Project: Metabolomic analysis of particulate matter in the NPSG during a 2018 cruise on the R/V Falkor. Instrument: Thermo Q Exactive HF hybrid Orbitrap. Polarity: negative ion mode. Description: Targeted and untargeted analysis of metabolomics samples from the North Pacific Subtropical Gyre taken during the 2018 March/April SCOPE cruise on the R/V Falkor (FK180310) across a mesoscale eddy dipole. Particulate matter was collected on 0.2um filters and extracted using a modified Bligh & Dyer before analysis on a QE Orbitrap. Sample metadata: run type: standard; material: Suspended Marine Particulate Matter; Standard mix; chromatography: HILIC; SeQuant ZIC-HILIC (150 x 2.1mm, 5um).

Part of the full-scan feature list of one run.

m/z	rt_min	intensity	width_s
123.055	6.82	4.8e5	6
111.055	6.82	4.6e5	9
66.009	6.82	4.4e5	9
121.051	6.82	4.3e5	13
122.035	6.82	4.3e5	4
131.035	6.82	4.3e5	7
118.040	6.82	4.2e5	6
74.024	6.82	3.9e5	25
107.024	6.82	3.8e5	4
171.067	6.82	3.7e5	13
157.051	6.82	3.6e5	4
163.062	6.82	3.5e5	5
147.067	6.82	3.1e5	12
133.051	6.82	3.1e5	6
110.035	6.82	3.1e5	6
95.024	6.82	2.9e5	5
114.019	6.82	2.8e5	5
173.082	6.82	2.5e5	4
93.008	6.82	2.2e5	6
162.066	6.82	2.1e5	19
90.009	6.82	1.8e5	5
144.056	6.82	1.7e5	6
99.019	6.82	1.6e5	23
135.030	6.82	1.5e5	10
108.056	6.82	1.4e5	19
191.093	6.82	1.4e5	14
213.089	6.82	1.2e5	6
227.201	6.82	9.3e4	7
160.051	6.82	8.2e4	10
135.011	6.83	9.3e4	11
261.098	6.83	7.5e4	6
229.144	6.83	7.0e4	6
61.036	6.85	2.0e5	29
146.071	6.85	1.7e5	44
116.024	6.85	9.8e4	7
121.040	6.87	1.5e5	17
137.940	6.87	1.1e5	28
60.980	6.88	1.4e5	6
155.070	6.88	1.1e5	18
267.074	6.90	3.7e5	20
